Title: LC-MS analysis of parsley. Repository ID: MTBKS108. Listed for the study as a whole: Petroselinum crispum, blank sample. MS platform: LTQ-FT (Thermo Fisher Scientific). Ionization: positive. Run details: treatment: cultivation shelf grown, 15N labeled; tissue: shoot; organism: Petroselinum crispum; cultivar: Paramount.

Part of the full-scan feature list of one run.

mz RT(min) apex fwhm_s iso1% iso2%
757.2003 36.96 2.3e5 15 37 6
480.2454 36.96 1.9e5 29 19 1
420.1869 37.20 1.4e6 19 20 1
822.3423 37.20 3.7e5 16 38 6
448.2190 37.20 2.3e5 19 16 1
441.1170 37.20 1.6e5 21 13 4
538.2876 37.20 1.6e5 16 18 2
759.2694 37.32 4.8e5 11 35 4
801.2278 37.32 3.1e5 11 37 5
357.1141 37.43 5.8e5 16 15 3
697.1607 37.46 5.4e6 18 33 9
797.3453 37.50 1.5e5 11 28 3
519.2459 37.54 4.2e5 18 24 2
387.2028 37.54 3.0e5 18 15 -
831.2375 37.57 1.4e6 13 42 12
727.2115 37.57 2.5e5 16 27 4
441.2346 37.61 3.2e5 16 19 -
458.2617 37.61 1.8e5 16 13 -
371.2078 37.73 1.3e5 16 14 -
727.1702 37.95 9.2e6 20 30 8
521.2040 38.02 7.2e5 27 27 2
556.2424 38.02 1.9e5 27 20 3
771.2170 38.06 1.1e6 13 42 10
406.2453 38.10 1.8e5 15 14 -
309.1916 38.17 2.4e5 17 11 1
441.2337 38.21 1.6e6 17 21 2
458.2615 38.21 1.7e5 20 16 -
801.2227 38.42 7.7e6 15 41 12
333.1920 38.46 2.3e5 16 13 -
463.1420 38.50 2.1e5 11 14 2
430.2295 38.61 3.4e5 14 15 1
501.1476 38.61 1.5e5 18 15 2
771.2156 38.65 1.0e6 14 41 10
697.1624 38.76 2.2e6 16 33 8
535.1103 38.76 3.9e5 16 22 2
387.2018 38.80 2.7e6 16 22 1
432.2607 38.80 3.3e5 16 18 1
773.4004 38.80 2.6e5 11 34 5
400.2193 38.80 1.8e5 18 11 -
727.1729 39.03 8.4e5 17 33 8
501.1749 39.11 2.2e5 26 20 -
389.2180 39.39 2.2e5 17 18 -
482.2610 39.51 3.4e5 14 20 1
571.2253 39.55 3.5e5 28 24 2
491.1928 39.55 1.7e5 19 23 2
503.1625 39.59 2.9e5 50 20 2
453.1891 39.66 1.4e6 16 24 2
499.2393 39.74 7.3e5 21 23 2
562.1789 39.78 1.5e5 21 17 2
413.1091 39.78 1.5e5 24 14 -
522.2202 39.90 1.4e5 14 18 1
482.2616 39.98 1.4e5 17 17 -
389.2179 40.02 5.2e5 16 19 1
783.1625 40.10 2.2e6 19 36 11
363.1656 40.10 4.9e5 16 15 1
813.2090 40.29 6.5e5 14 37 8
629.2673 40.29 4.1e5 16 25 13
450.1985 40.33 1.9e5 16 12 -
413.1087 40.44 5.8e5 27 17 1
340.1609 40.44 5.2e5 25 11 1
430.1355 40.44 3.0e5 25 16 1
553.1785 40.44 2.5e5 20 16 -
571.1893 40.44 2.3e5 20 18 2
662.2898 40.44 1.5e5 20 16 -
813.1755 40.47 1.1e6 18 36 10
645.2626 40.47 5.1e5 20 25 4
497.1155 40.47 2.3e5 20 13 2
479.1050 40.47 1.6e5 20 12 1
395.0985 40.47 1.5e5 25 10 -
499.2401 40.51 3.3e5 16 20 1
305.1239 40.51 2.0e5 25 9 -
456.2455 40.51 1.9e5 16 14 -
497.1798 40.66 3.0e5 18 22 1
434.2031 40.74 3.6e5 16 16 -
455.2500 40.82 2.0e5 35 17 1
495.1852 40.82 1.6e5 16 14 2
474.2554 40.85 4.5e5 16 19 1
502.2873 40.85 3.1e5 16 19 1
458.2245 40.97 1.9e5 14 13 1
441.2341 41.12 2.5e5 30 15 -
553.2512 41.20 1.4e5 12 16 2
681.1689 41.24 2.2e5 16 27 3
611.1629 41.32 1.4e5 14 23 2
549.1419 41.36 3.0e5 14 20 2
363.1658 41.59 1.7e5 16 10 2
542.2464 41.59 1.7e5 16 17 -
455.2501 41.66 2.2e5 16 13 -
599.1980 41.70 1.6e6 16 30 6
711.1802 41.70 1.6e5 13 18 3
372.1663 41.70 1.5e5 22 10 -
344.1345 41.74 7.0e5 25 14 1
436.2192 41.74 2.6e5 18 15 -
401.1818 41.74 2.5e5 18 14 -
473.2029 41.85 6.5e5 20 33 1
457.1847 41.93 5.2e5 16 21 1
430.1358 42.00 1.6e5 26 11 -
611.1620 42.08 1.2e6 14 29 6
829.2232 42.27 1.4e5 12 29 5
549.2553 42.39 1.6e6 16 28 5
691.2122 42.53 1.9e5 13 43 11
694.2495 42.53 1.6e5 13 - -
608.2218 42.64 5.8e5 17 25 2
429.1410 42.64 2.4e5 15 13 -
503.1924 42.72 2.8e6 17 28 5
538.2314 42.72 2.3e5 17 21 2
705.2565 42.75 5.8e5 15 35 5
691.2355 42.81 1.2e7 12 33 9
690.2462 42.81 2.9e5 12 - -
735.2301 42.91 7.5e5 12 34 6
471.1520 42.95 2.0e5 26 16 5
488.1790 42.95 1.6e5 26 12 -
845.3441 42.99 2.2e5 14 37 5
697.2006 43.18 1.8e5 14 24 3
395.1921 43.30 4.4e5 36 17 1
503.2502 43.37 3.8e5 15 23 2
371.2075 43.41 2.0e5 15 10 -
499.1829 43.41 1.7e5 18 14 1
374.1456 43.44 2.8e5 22 12 -
735.2274 43.52 1.9e6 15 37 9
721.2487 43.55 1.5e6 13 37 8
503.1932 43.55 1.4e5 18 16 -
349.0720 43.66 2.7e5 22 13 -
677.1958 43.99 1.9e5 19 20 3
694.2216 44.02 6.7e5 21 29 4
497.1154 44.02 3.5e5 19 16 1
659.1853 44.02 1.8e5 19 20 3
479.1051 44.02 1.6e5 19 10 -
436.2194 44.06 1.5e5 24 12 -
681.1645 44.18 3.9e5 16 30 3
787.2110 44.21 9.7e5 16 40 9
817.2233 44.21 2.5e5 16 31 4
505.2651 44.29 1.6e6 14 26 4
373.2230 44.29 5.0e5 14 17 -
813.2125 44.40 4.3e5 16 37 6
765.2414 44.40 1.4e5 14 31 -
414.2347 44.52 2.5e5 14 14 -
433.1142 44.56 5.3e5 14 21 1
783.2473 44.60 1.8e5 16 30 3
847.2346 44.60 1.6e5 18 30 4
817.2222 44.64 6.7e5 22 39 9
857.3077 44.64 1.5e5 14 30 4
695.1489 44.67 3.7e5 16 30 3
433.1717 44.71 3.2e5 18 14 -
681.2271 44.75 1.7e5 11 15 3
845.2764 44.75 1.3e5 11 25 5
430.1354 44.79 8.2e5 23 19 1
497.1153 44.79 5.8e5 15 16 1
825.2130 44.79 4.2e5 15 31 6
413.1091 44.79 3.3e5 25 13 -
479.1050 44.79 2.1e5 13 12 -
458.1675 44.79 1.6e5 15 12 -
308.1064 44.79 1.5e5 6 - -
661.1642 44.79 1.4e5 13 18 4
555.1573 44.86 8.2e5 21 19 2
635.2570 44.86 6.1e5 17 26 3
883.2553 44.86 2.6e5 19 24 5
271.0819 44.86 1.8e5 8 8 -
900.2829 44.86 1.4e5 21 29 7
719.2064 44.89 5.1e5 19 25 4
307.1027 44.93 2.7e6 20 12 1
471.1504 44.93 2.6e6 22 22 2
613.1994 44.93 1.3e6 16 25 3
777.2480 44.93 9.5e5 16 33 5
516.2097 44.93 6.2e5 26 21 1
941.2978 44.93 5.4e5 16 39 6
348.1299 44.93 5.1e5 20 10 1
509.1079 44.93 2.7e5 24 14 3
631.2112 44.93 2.4e5 16 15 3
595.1897 44.93 1.8e5 14 13 -
488.1774 44.96 2.5e6 22 23 3
958.3245 44.96 3.3e5 16 28 6
289.0925 44.96 2.6e5 19 7 -
667.1531 44.99 1.0e6 14 29 4
697.1644 44.99 4.7e5 14 26 3
669.2741 45.09 7.9e5 14 34 4
1035.3082 45.12 5.6e5 8 46 7
589.1962 45.12 3.5e5 18 23 2
977.2682 45.12 1.5e5 8 27 -
433.1731 45.16 2.7e5 14 11 -
1132.3287 45.23 2.0e5 22 12 -
565.1547 45.29 3.8e7 24 25 5
271.0614 45.29 2.7e5 20 12 -
1129.3141 45.36 5.2e6 24 58 22
371.2088 45.52 1.3e5 14 10 -
429.1408 45.66 7.6e5 19 17 1
873.2162 45.66 3.2e5 13 37 5
446.1681 45.66 2.8e5 17 14 -
599.2012 45.66 1.6e5 13 19 3
411.1309 45.66 1.3e5 17 13 -
699.2850 45.85 3.6e5 25 36 3
1159.3252 45.89 1.5e5 13 41 8
595.1662 45.92 5.2e6 16 31 7
1189.3357 45.92 3.5e5 13 53 9
667.1537 46.15 5.4e5 13 30 4
697.1661 46.19 2.0e5 15 27 3
1189.3335 46.33 2.5e6 15 60 23
595.1648 46.36 1.4e7 21 27 6
373.2232 46.58 4.9e5 15 18 -
438.2348 46.58 3.9e5 13 16 -
535.1107 46.65 3.3e5 15 21 2
